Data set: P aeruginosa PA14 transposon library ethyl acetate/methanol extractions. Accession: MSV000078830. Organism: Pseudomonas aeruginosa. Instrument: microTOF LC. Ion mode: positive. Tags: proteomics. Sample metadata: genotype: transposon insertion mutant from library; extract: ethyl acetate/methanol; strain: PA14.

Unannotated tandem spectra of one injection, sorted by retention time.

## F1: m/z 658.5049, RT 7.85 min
strong (>30%): 207.0654 225.0765 549.3416 601.4461 658.5037
medium (5-30%): 161.0586 179.0724 189.0512 197.0815 226.0791 243.0880 265.0682 325.0957 377.1971 434.2527 437.2214 489.3221 544.3558 546.3745 602.4516 656.4921
weak (<5%): 208.0669 370.2312 488.3181 547.3724

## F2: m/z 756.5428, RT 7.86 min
strong (>30%): 320.1519 756.5435
medium (5-30%): 109.0297 230.1530 246.1499 256.1272 274.1429 275.1530 292.1547 302.1376 303.1439 321.1497 338.1656 360.1413 472.2624 584.3942 585.4000 644.4263 696.5265 697.5246
weak (<5%): 122.0982 148.0476 150.0967 164.0058 168.1052 173.0492 228.1403 229.1427 247.1547 295.1313 317.1821 322.1542 388.2284 473.2722 532.2916 698.5295

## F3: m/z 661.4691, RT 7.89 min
strong (>30%): 225.0743 661.4649
medium (5-30%): 161.0645 179.0705 207.0671 377.1929 489.3147 549.3412 601.4467 658.5012 659.5128
weak (<5%): 135.0461 151.0731 189.0558 197.0786 226.0792 227.0887 243.0880 265.0705 359.1894 378.1968 434.2567 437.2230 490.3279 546.3774 547.3840 550.3529 602.4540

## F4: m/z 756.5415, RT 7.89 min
strong (>30%): 584.3906 756.5399
medium (5-30%): 228.1363 246.1495 256.1335 274.1461 292.1613 302.1390 320.1511 321.1516 472.2749 473.2857 501.3213 532.2869 585.3855 644.4274 696.5203 697.5233
weak (<5%): 114.1325 122.0977 138.0616 187.0766 219.1258 229.1321 264.1356 275.1402 286.1801 291.2556 303.1446 317.1703 338.1563 342.1282 360.1420 450.2823 492.9754 515.3436

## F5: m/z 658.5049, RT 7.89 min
strong (>30%): 225.0754 658.5009
medium (5-30%): 117.0656 133.0673 137.0599 161.0588 179.0720 207.0670 226.0742 243.0913 260.1597 320.1112 377.1859 430.0373 434.2413 437.2098 489.3113 544.3677 546.3771 549.3392 601.4379 656.4963
weak (<5%): 105.0661 135.0784 163.0760 168.1120 189.0571 198.0843 275.1565 325.0912 419.2016 432.2343 521.3660 545.4186 602.4269 643.4418

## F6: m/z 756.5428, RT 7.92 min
strong (>30%): 320.1465 756.5421
medium (5-30%): 81.0676 148.0984 150.0701 174.9990 218.1516 228.1391 229.1347 231.1624 246.1442 256.1371 260.1516 274.1400 275.1772 292.1499 302.1314 321.1638 360.1559 393.2787 403.1489 466.3143 472.2634 473.2791 532.3024 584.3880 585.3950 644.4057 696.5058 697.5079
weak (<5%): 216.1134 247.1486 276.1359 420.1742 421.1476 586.3909

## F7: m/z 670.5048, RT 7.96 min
strong (>30%): 670.5018
medium (5-30%): 334.1288 446.2503 447.2451 558.3749 559.3788
weak (<5%): 150.0629 177.0886 276.1095 284.2607 286.1876 287.2237 304.1783 312.3026 335.1208 340.3569 428.2557 430.2366 501.3189 560.3757 565.1251 629.3964

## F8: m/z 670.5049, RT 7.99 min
strong (>30%): 670.5028
medium (5-30%): 446.2551 447.2448 558.3744 559.3823 560.3846
weak (<5%): 116.1158 127.1424 317.0963 334.1230 428.2227 429.2501 441.2926 448.2424 608.3945 627.4006

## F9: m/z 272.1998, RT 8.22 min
strong (>30%): 184.0751 185.0798 270.1858 272.2007
medium (5-30%): 118.0674 146.0680 147.0634 159.0683 160.0882 172.0752 173.0817 174.0474 175.0626 176.0630 186.0575 200.1209

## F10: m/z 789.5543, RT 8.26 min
strong (>30%): 279.0860 789.5453
medium (5-30%): 171.0753 189.0954 196.0085 205.0842 207.1112 217.0800 219.0943 223.0939 226.9500 233.0837 235.1045 242.9483 251.0890 263.0593 281.0879 285.2065 287.1906 297.0952 306.1930 367.1943 393.1529 394.2406 445.9375 488.2739 505.2658 506.2678 562.3333 565.2876 617.3985 677.4221 729.5157 785.5455 786.5896 787.5790

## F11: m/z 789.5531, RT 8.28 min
strong (>30%): 207.1019 789.5461
medium (5-30%): 161.0952 217.0811 218.0945 235.0983 241.0929 251.0949 261.0839 279.0869 280.0938 297.0978 306.1746 353.1602 355.2003 393.1765 505.2728 506.2828 509.2387 561.3317 565.2990 617.3997 618.3988 674.4631 677.4221 678.4146 729.5215 730.5300 731.5479 786.5739 787.5848
weak (<5%): 249.1158 260.1659 281.0838 317.1783 649.5326

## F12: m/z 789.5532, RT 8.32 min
strong (>30%): 279.0865 297.0951 789.5483
medium (5-30%): 189.0809 205.0832 207.0992 217.0792 233.0803 235.0917 261.0679 262.0763 280.0865 281.0860 305.1675 306.1686 317.1723 353.1505 393.1353 505.2681 565.2880 617.4034 618.3867 673.4536 674.4438 677.4159 729.5346 787.5881
weak (<5%): 153.0511 187.0716 269.1032 287.1364 375.1368 387.2098 450.2115 562.3279 730.5178

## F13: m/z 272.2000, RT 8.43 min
strong (>30%): 159.0693 172.0740 175.0630 184.0769 185.0842 200.1083 270.1828
medium (5-30%): 128.0498 131.0678 133.0896 146.0609 147.0718 160.0733 161.0720 186.0717 188.0772 198.0884 214.0856 243.1575

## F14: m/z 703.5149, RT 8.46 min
strong (>30%): 703.5175
medium (5-30%): 215.1785 226.9540 357.1038 421.2675 479.2556 563.5056 564.5306 591.3875
weak (<5%): 191.0525 212.0948 218.9159 304.9685 354.2068 438.2197 461.1608 476.8502 561.4195 592.4051 593.4280 595.4949 619.5785 647.4276 701.4016
